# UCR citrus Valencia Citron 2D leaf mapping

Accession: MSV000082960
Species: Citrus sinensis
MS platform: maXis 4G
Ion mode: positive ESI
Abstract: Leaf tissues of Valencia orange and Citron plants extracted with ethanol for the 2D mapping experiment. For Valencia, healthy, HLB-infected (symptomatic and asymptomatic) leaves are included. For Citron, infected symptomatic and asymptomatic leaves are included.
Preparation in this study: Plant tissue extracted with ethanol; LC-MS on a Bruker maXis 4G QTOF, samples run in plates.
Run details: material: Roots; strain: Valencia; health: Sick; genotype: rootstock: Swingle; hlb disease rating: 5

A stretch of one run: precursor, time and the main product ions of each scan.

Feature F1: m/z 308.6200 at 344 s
Big peaks, 50-100%: m/z 234.0927 243.0953 252.1010
Mid-size peaks, 15-50%: m/z 204.0597 264.1112 265.0915 266.0697 274.0970 275.0728
Small peaks, 0-15%: m/z 200.0567

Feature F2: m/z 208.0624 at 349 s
Big peaks, 50-100%: m/z 185.0465 194.0516 208.0648
Mid-size peaks, 15-50%: m/z 84.9564 195.1120 197.0549 206.0580
Small peaks, 0-15%: m/z 143.9940 169.0305 196.1086

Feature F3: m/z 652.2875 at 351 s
Big peaks, 50-100%: m/z 369.1296
Mid-size peaks, 15-50%: m/z 370.1339
Small peaks, 0-15%: m/z 203.0704 267.0607 268.0673 285.0727 328.1165 371.1364 386.1262

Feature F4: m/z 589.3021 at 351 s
Big peaks, 50-100%: m/z 306.1457
Mid-size peaks, 15-50%: m/z 307.1477
Small peaks, 0-15%: m/z 196.1137 203.0696 303.1307 308.1493 324.1549 361.2339 445.2162 476.1389

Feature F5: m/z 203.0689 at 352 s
Big peaks, 50-100%: m/z 181.0892 203.0668
Mid-size peaks, 15-50%: m/z 168.0838 175.0396
Small peaks, 0-15%: m/z 116.9939 120.0794 145.0255 168.0516 180.0643 181.0226

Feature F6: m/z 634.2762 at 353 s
Big peaks, 50-100%: m/z 369.1303
Mid-size peaks, 15-50%: m/z 288.1350 370.1336
Small peaks, 0-15%: m/z 289.1368 319.0496 371.1382

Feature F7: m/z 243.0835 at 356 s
Big peaks, 50-100%: m/z 175.0388 227.0694
Mid-size peaks, 15-50%: m/z 113.9625 171.0817 189.0585 201.0520 217.0837
Small peaks, 0-15%: m/z 115.0530 187.0372 241.0859

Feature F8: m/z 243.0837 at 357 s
Big peaks, 50-100%: m/z 189.0544
Mid-size peaks, 15-50%: m/z 131.0506 159.0397 175.0385 201.0534 227.0710 229.0834
Small peaks, 0-15%: m/z 113.9599 187.0342 217.0877

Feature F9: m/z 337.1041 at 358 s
Big peaks, 50-100%: m/z 337.1026
Mid-size peaks, 15-50%: m/z 310.0705
Small peaks, 0-15%: m/z 147.0743 181.0775 195.0533 245.1139 253.0173 254.8943 282.0743 284.0528

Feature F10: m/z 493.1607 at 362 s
Big peaks, 50-100%: m/z 265.0815
Mid-size peaks, 15-50%: m/z 266.0865
Small peaks, 0-15%: m/z 251.0683 262.0754 264.0747 269.0777 280.0865 376.1132 385.1217 392.1310

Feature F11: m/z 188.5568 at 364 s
Big peaks, 50-100%: m/z 131.0479
Mid-size peaks, 15-50%: m/z 132.0510 159.0397 167.0357 176.0470 185.0464
Small peaks, 0-15%: m/z 148.0499 168.0398 176.1895 187.0481

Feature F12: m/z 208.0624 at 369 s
Big peaks, 50-100%: m/z 176.0415 185.0461
Mid-size peaks, 15-50%: m/z 167.0379 194.0500 199.0566 208.0652
Small peaks, 0-15%: m/z 143.9867 149.0322 184.9710 202.9813

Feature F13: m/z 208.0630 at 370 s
Big peaks, 50-100%: m/z 176.0406
Mid-size peaks, 15-50%: m/z 167.0387 185.0482 194.0456
Small peaks, 0-15%: m/z 125.9873 129.0441 143.9963 169.0321 176.1368 185.0182

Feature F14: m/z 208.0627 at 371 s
Big peaks, 50-100%: m/z 185.0481
Mid-size peaks, 15-50%: m/z 125.9848 176.0422 199.0602
Small peaks, 0-15%: m/z 84.9584 126.9728 167.0339 184.9669 186.9676 204.0539

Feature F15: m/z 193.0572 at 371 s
Big peaks, 50-100%: m/z 161.0359 170.0392
Mid-size peaks, 15-50%: m/z 146.0339 193.0604
Small peaks, 0-15%: m/z 89.0592 128.0188 171.0249 174.9766 181.0625 191.0502

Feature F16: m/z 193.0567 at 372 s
Big peaks, 50-100%: m/z 170.0447 193.0576
Mid-size peaks, 15-50%: m/z 152.0349 152.0680 157.0672 161.0336 172.0296 179.0448
Small peaks, 0-15%: m/z 171.0490 186.9166

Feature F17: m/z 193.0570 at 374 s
Big peaks, 50-100%: m/z 181.0636 190.0686
Mid-size peaks, 15-50%: m/z 131.0460 161.0361 170.0413 179.0600 193.0546
Small peaks, 0-15%: m/z 155.0918 165.0143 178.9842

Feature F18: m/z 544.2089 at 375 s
Big peaks, 50-100%: m/z 286.1198
Mid-size peaks, 15-50%: m/z 280.1303 287.1223
Small peaks, 0-15%: m/z 242.1133 258.1050 275.0903 281.0791 281.1346 282.0822 507.5014

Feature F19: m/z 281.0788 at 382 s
Big peaks, 50-100%: m/z 281.0764
Mid-size peaks, 15-50%: m/z 229.0939
Small peaks, 0-15%: m/z 141.0198 181.1173 197.0490 226.8160 229.0549 256.1242 258.0892 275.0931

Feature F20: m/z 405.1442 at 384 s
Big peaks, 50-100%: m/z 405.1432
Mid-size peaks, 15-50%: m/z 377.1502
Small peaks, 0-15%: m/z 227.0715 290.0824 309.0859 329.1343 334.0972 347.1045 350.0903 375.0979

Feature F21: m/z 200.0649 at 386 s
Big peaks, 50-100%: m/z 177.0480 200.0624
Mid-size peaks, 15-50%: m/z 165.8493 176.9772 184.0529 185.0433 186.0527 191.0601 195.0529
Small peaks, 0-15%: m/z 146.0990

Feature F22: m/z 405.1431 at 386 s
Big peaks, 50-100%: m/z 405.1447
Mid-size peaks, 15-50%: m/z 280.0859 289.0917 377.1454 392.1270
Small peaks, 0-15%: m/z 227.0694 303.0520 375.0938 393.1325 401.1364

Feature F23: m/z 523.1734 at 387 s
Big peaks, 50-100%: m/z 281.0772
Mid-size peaks, 15-50%: m/z 265.0842 282.0795 299.0874
Small peaks, 0-15%: m/z 243.0989 266.0874 282.1498 283.0879 392.1274 523.1785

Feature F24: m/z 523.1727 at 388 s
Big peaks, 50-100%: m/z 281.0779
Mid-size peaks, 15-50%: m/z 265.0812 282.0833 299.0905
Small peaks, 0-15%: m/z 243.0988 267.0982 280.1364 283.0899 300.0891 520.1992

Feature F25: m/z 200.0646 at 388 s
Big peaks, 50-100%: m/z 176.9760 177.0507 194.0504 194.9912
Mid-size peaks, 15-50%: m/z 158.0274 158.9633 176.0372 186.0543 191.0606 200.0654

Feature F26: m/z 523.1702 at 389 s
Big peaks, 50-100%: m/z 265.0813 281.0769
Mid-size peaks, 15-50%: m/z 281.0496 299.0901
Small peaks, 0-15%: m/z 282.0843 283.0877 322.1021 412.1520 505.6612 520.2003

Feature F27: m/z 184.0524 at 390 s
Big peaks, 50-100%: m/z 170.0398
Mid-size peaks, 15-50%: m/z 97.9699 133.0212 133.0399 142.0275 152.0291 159.9696 161.0346 169.0530 179.0471

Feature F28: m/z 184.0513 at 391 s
Big peaks, 50-100%: m/z 159.9698 170.0414
Mid-size peaks, 15-50%: m/z 78.0822 117.9804 141.9608 161.0312 172.0376 172.9636 178.0544 182.0515

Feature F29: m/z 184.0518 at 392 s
Big peaks, 50-100%: m/z 161.0364 170.0403
Mid-size peaks, 15-50%: m/z 130.0372 133.9842 136.0318 143.0228 155.0856 159.9655 179.0417 179.0949

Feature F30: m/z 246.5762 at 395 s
Big peaks, 50-100%: m/z 189.0556
Mid-size peaks, 15-50%: m/z 131.0476 175.0376 177.0571 189.0341 190.0583 197.0309 201.0503 235.0687
Small peaks, 0-15%: m/z 160.0520

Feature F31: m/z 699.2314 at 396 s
Big peaks, 50-100%: m/z 346.1039 376.1137
Mid-size peaks, 15-50%: m/z 324.1211 354.1321 377.1183
Small peaks, 0-15%: m/z 325.1258 347.1058 398.0935 428.1010 671.1614

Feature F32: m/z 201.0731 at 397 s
Big peaks, 50-100%: m/z 178.0555 187.0622
Mid-size peaks, 15-50%: m/z 169.0492 201.0718
Small peaks, 0-15%: m/z 149.0340 158.9585 173.0237 176.9750 186.0637 190.0614

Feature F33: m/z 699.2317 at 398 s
Big peaks, 50-100%: m/z 324.1204 376.1149
Mid-size peaks, 15-50%: m/z 245.1164 325.1266 346.1049 416.1034 624.1990
Small peaks, 0-15%: m/z 347.1097 398.0863 460.1398

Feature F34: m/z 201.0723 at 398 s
Big peaks, 50-100%: m/z 178.0587 187.0601
Mid-size peaks, 15-50%: m/z 169.0533 201.0722
Small peaks, 0-15%: m/z 157.0509 176.9790 189.0501 192.0665 192.1620 199.0684

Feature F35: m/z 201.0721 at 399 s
Big peaks, 50-100%: m/z 178.0576 187.0630 201.0705
Mid-size peaks, 15-50%: m/z 169.0530
Small peaks, 0-15%: m/z 148.0414 159.0443 173.0903 176.9751 194.9856 197.0588

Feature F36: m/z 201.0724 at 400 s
Big peaks, 50-100%: m/z 178.0574 187.0634
Mid-size peaks, 15-50%: m/z 169.0493 192.0658 201.0719
Small peaks, 0-15%: m/z 156.0645 160.0459 176.9801 183.8842 195.0545

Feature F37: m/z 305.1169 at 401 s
Big peaks, 50-100%: m/z 291.1049
Mid-size peaks, 15-50%: m/z 245.1158 267.0970 282.1033
Small peaks, 0-15%: m/z 229.0449 259.0927 281.0852 283.0956 285.1067 290.0928

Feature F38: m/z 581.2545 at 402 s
Big peaks, 50-100%: m/z 581.2568
Mid-size peaks, 15-50%: m/z 579.2552
Small peaks, 0-15%: m/z 180.0816 337.1071 338.1043 350.1452 355.1301 395.1647 479.2787 497.1299

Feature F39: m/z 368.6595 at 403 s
Big peaks, 50-100%: m/z 357.1477
Mid-size peaks, 15-50%: m/z 196.0585 207.1083 231.9083 263.1382 302.1313 303.1418 339.1307 361.1618 366.1535

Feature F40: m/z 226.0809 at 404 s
Big peaks, 50-100%: m/z 175.0383
Mid-size peaks, 15-50%: m/z 131.0465 159.0439 173.1003 185.0569 187.0378 203.0639 211.0754 212.0689 213.0545

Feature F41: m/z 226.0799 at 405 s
Big peaks, 50-100%: m/z 175.0352 187.0736 203.0633 212.0695 213.0493 214.0589 215.0750
Mid-size peaks, 15-50%: m/z 185.0641 212.0284 224.0779

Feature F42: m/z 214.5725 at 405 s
Big peaks, 50-100%: m/z 203.0643 212.0694
Mid-size peaks, 15-50%: m/z 131.0244 147.0441 151.0268 179.0453 194.0514 203.0393
Small peaks, 0-15%: m/z 135.0262 145.1617

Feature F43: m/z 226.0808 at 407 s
Big peaks, 50-100%: m/z 175.0376 203.0655 212.0654
Mid-size peaks, 15-50%: m/z 81.0860 159.0432 173.0570 184.9681 186.0705 187.0429 224.0775

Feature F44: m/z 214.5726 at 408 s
Big peaks, 50-100%: m/z 161.0336 193.0558 203.0638 212.0700
Mid-size peaks, 15-50%: m/z 84.9595 125.9868 140.0590 145.0636 175.0363 177.0205

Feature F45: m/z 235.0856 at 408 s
Big peaks, 50-100%: m/z 203.0663 212.0685
Mid-size peaks, 15-50%: m/z 202.9973 226.0828 229.0837 235.0892
Small peaks, 0-15%: m/z 184.0413 194.0600 215.0717 224.0966

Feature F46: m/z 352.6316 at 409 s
Big peaks, 50-100%: m/z 284.0518 324.0826 339.1103 341.1227
Mid-size peaks, 15-50%: m/z 131.0496 303.0551 308.0894 331.0481 338.0974 349.0576

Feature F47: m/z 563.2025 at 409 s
Big peaks, 50-100%: m/z 335.1235
Mid-size peaks, 15-50%: m/z 336.1246 337.1071
Small peaks, 0-15%: m/z 259.0938 282.1449 335.0731 341.1053 353.1378 509.2113 547.2924

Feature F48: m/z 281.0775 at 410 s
Big peaks, 50-100%: m/z 281.0790
Mid-size peaks, 15-50%: m/z 184.0701 221.1450 251.1188 279.0606
Small peaks, 0-15%: m/z 104.1120 136.9314 186.9346 252.1345 260.0223

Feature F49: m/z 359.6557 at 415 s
Big peaks, 50-100%: m/z 177.0434 195.0535 218.0697
Mid-size peaks, 15-50%: m/z 159.0357 200.0590 234.0936 241.0851 243.0947
Small peaks, 0-15%: m/z 213.0623 257.0872

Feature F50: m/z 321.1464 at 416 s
Big peaks, 50-100%: m/z 281.0765 321.1501
Mid-size peaks, 15-50%: m/z 216.0655 244.1290 256.0662 269.3038 280.0555 294.0737 299.0910 306.1200

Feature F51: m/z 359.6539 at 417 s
Big peaks, 50-100%: m/z 177.0429 195.0537 218.0690
Mid-size peaks, 15-50%: m/z 159.0347 200.0582 235.0887 241.0830 256.0840 353.1685
Small peaks, 0-15%: m/z 234.0932

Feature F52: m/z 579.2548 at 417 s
Big peaks, 50-100%: m/z 579.2547
Mid-size peaks, 15-50%: m/z 349.1381
Small peaks, 0-15%: m/z 183.1153 321.1527 331.0590 337.1005 427.1345 535.3043 576.2075 577.2247

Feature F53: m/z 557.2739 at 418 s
Big peaks, 50-100%: m/z 244.0619 272.0551 274.0676 555.2059 557.2711
Mid-size peaks, 15-50%: m/z 161.0599 266.1527 273.0574 395.1842 537.2060

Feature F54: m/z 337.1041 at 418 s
Big peaks, 50-100%: m/z 337.1024
Small peaks, 0-15%: m/z 79.0528 161.1303 229.0787 234.1129 249.0477 289.9729 312.9163 335.1311 335.1701

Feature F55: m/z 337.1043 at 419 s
Big peaks, 50-100%: m/z 337.1009
Small peaks, 0-15%: m/z 220.0612 277.1384 282.0963 296.0816 300.2178 300.9049 312.9305 330.0426 335.1373

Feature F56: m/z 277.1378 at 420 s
Big peaks, 50-100%: m/z 277.1342
Mid-size peaks, 15-50%: m/z 131.0003 149.0084 234.9509 275.0742
Small peaks, 0-15%: m/z 93.0688 121.0694 147.0309 248.0030 257.0412

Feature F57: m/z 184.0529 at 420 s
Big peaks, 50-100%: m/z 161.0362
Mid-size peaks, 15-50%: m/z 97.9656 162.0109 170.0437 179.0541
Small peaks, 0-15%: m/z 116.0576 143.9933 170.0097 177.9768 182.0477

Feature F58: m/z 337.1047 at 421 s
Big peaks, 50-100%: m/z 335.1268 337.1023
Small peaks, 0-15%: m/z 105.0677 152.0316 241.0882 315.0743 329.1630 335.0360 335.0761 335.2681

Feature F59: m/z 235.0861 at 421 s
Big peaks, 50-100%: m/z 175.0292 184.0383 203.0643 235.0883
Mid-size peaks, 15-50%: m/z 166.0312 211.0735 212.0698 226.0858
Small peaks, 0-15%: m/z 155.0867 194.0583

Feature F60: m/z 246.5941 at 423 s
Big peaks, 50-100%: m/z 131.0498 189.0531
Mid-size peaks, 15-50%: m/z 175.0343 177.0519 190.0567 214.0568 215.0741 229.0908 235.0849 241.0522
